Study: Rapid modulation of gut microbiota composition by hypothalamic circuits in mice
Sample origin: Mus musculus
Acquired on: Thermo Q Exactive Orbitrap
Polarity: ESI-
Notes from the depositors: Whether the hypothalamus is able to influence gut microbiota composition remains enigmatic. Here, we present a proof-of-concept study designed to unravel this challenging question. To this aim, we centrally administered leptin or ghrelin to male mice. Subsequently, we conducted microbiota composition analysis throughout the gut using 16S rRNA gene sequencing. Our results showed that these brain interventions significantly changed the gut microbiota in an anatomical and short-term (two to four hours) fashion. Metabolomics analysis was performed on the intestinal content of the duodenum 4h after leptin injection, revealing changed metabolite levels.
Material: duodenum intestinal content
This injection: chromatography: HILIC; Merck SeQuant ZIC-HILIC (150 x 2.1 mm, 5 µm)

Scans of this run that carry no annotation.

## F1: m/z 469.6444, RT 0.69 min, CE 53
<mz>91.9888 91.9940 263.7220 284.0719 399.6573 458.3788</mz>
<i>69.7 46.1 100.0 45.5 80.0 46.7</i>

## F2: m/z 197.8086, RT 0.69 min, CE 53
<mz>61.9885 65.0315 91.9916 160.8439 162.8402 175.1553 197.8084</mz>
<i>19.1 16.8 41.6 40.2 100.0 18.2 28.8</i>

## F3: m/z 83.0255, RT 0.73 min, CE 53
<mz>75.1606 76.0545 83.0256</mz>
<i>11.9 11.9 100.0</i>

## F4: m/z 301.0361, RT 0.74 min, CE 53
<mz>60.9751 62.9708 71.0140 73.0098 76.9703 78.9661 80.9818 82.9777 91.9924 94.9814 96.9773 98.9730 106.9784 106.9984 108.9940 130.9821 131.0182 132.9779 134.9933 136.9890 141.0031 150.9879 154.9993 159.0141 189.0037 209.0096 229.0159 301.0369</mz>
<i>10.6 34.4 7.6 5.3 39.1 95.8 17.6 14.0 10.2 21.3 100.0 8.5 6.0 23.2 49.4 40.7 5.1 10.8 85.3 21.2 12.0 40.7 4.7 5.5 9.2 81.2 67.9 74.7</i>

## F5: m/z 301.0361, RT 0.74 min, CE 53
<mz>78.9664 79.9659 91.0363 91.9885 91.9936 96.9773 97.9771 108.9939 134.9934 135.9934 204.0654 210.0106 212.8731 261.9526</mz>
<i>100.0 77.7 40.1 63.7 90.5 89.2 72.1 45.8 71.9 41.4 45.1 81.5 49.2 41.7</i>

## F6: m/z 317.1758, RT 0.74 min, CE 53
<mz>58.9020 65.0034 97.9492 108.9850 111.0468 164.2032</mz>
<i>32.3 100.0 41.1 34.6 91.9 39.7</i>

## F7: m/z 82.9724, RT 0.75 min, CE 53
<mz>54.2033 64.3418 70.5674 71.6624</mz>
<i>95.6 88.0 100.0 88.3</i>

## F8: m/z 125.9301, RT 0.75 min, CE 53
<mz>59.9740 64.1495 65.9987 70.5469</mz>
<i>68.1 68.5 100.0 83.9</i>

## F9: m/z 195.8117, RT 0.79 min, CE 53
<mz>79.9223 91.9890 91.9940 149.9956 160.8436</mz>
<i>37.2 45.9 36.0 38.0 100.0</i>

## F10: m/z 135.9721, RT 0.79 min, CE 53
<mz>91.9888 91.9936 135.9726</mz>
<i>76.7 78.3 100.0</i>

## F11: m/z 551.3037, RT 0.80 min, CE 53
<mz>79.9578 91.9907 96.9612 551.3076</mz>
<i>20.0 3.4 100.0 9.1</i>

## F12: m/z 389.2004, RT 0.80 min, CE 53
<mz>79.9578 91.9908 95.9533 96.9612 127.0162 132.9320 173.1865 279.1441 345.9859 389.2005</mz>
<i>83.5 23.5 15.8 100.0 6.3 6.6 6.8 7.2 7.8 21.1</i>

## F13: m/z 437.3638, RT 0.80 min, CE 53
<mz>79.9576 80.9658 91.9902 91.9956 96.9609 103.0345 146.8308 186.0267 190.2041 217.0533 297.9627 437.3657</mz>
<i>31.1 38.1 92.1 23.3 52.0 21.3 22.0 24.7 21.4 20.7 22.2 100.0</i>

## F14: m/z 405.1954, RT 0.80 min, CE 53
<mz>79.9577 80.9659 91.9929 95.9535 96.9611 115.0170 116.0333 126.0670 177.0528 282.7767 405.1961</mz>
<i>80.3 13.9 24.0 19.1 100.0 7.3 7.6 6.9 6.8 9.0 16.5</i>

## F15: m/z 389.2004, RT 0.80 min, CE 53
<mz>79.9580 91.9889 91.9939 95.9534 96.9613 249.2834 257.0247 279.0553</mz>
<i>40.4 21.4 14.2 14.8 100.0 10.7 11.0 11.1</i>

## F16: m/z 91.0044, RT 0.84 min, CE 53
<mz>50.0211 60.6865 78.1905</mz>
<i>97.9 96.5 100.0</i>

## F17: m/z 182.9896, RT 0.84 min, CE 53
<mz>68.9959 112.9871</mz>
<i>100.0 24.9</i>

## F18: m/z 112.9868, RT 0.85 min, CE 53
<mz>68.9959 112.9871</mz>
<i>100.0 3.4</i>

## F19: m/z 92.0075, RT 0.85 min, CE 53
<mz>51.0654 52.0643 59.0881 60.9534 73.0670 73.8951 82.0766 84.0591 85.0897 86.0968</mz>
<i>65.7 90.7 84.0 69.4 100.0 84.0 84.5 88.6 82.8 83.5</i>

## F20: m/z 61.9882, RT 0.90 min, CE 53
<mz>61.9883</mz>
<i>100.0</i>

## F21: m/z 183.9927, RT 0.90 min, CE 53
<mz>68.9960 86.9054 91.9876 91.9929 137.9483</mz>
<i>51.6 37.6 44.5 100.0 38.3</i>

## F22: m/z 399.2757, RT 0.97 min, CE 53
<mz>50.9363 63.9625 75.0090 79.9578 91.9888 91.9943</mz>
<i>16.0 26.1 21.6 100.0 42.8 45.3</i>

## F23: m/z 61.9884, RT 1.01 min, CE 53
<mz>61.9883</mz>
<i>100.0</i>

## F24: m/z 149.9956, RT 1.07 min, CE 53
<mz>70.0148 91.9916 106.0061 149.9961</mz>
<i>7.4 40.6 44.5 100.0</i>

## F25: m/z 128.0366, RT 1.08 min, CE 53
<mz>50.7416 54.3955 56.6818 72.1612 75.9803 122.5688 128.0375</mz>
<i>26.8 28.8 30.5 29.8 29.8 39.0 100.0</i>

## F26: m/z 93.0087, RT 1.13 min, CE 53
<mz>50.4175 66.5494 76.1774 84.3630</mz>
<i>77.3 90.8 87.6 100.0</i>

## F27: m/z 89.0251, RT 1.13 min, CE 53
<mz>54.3201 55.9555 63.9121 64.8629 89.0252</mz>
<i>12.0 8.7 11.5 10.1 100.0</i>

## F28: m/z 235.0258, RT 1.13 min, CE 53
<mz>56.9138 108.9981 112.9189 187.0978 190.0716</mz>
<i>69.3 80.2 77.6 89.3 100.0</i>

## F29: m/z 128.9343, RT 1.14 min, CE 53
<mz>63.3628 65.9121 84.9437</mz>
<i>16.6 16.4 100.0</i>

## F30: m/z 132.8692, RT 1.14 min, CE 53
<mz>51.3383 63.6094 79.2886 91.3788 95.0319 132.8692</mz>
<i>12.4 13.0 14.3 14.6 14.2 100.0</i>
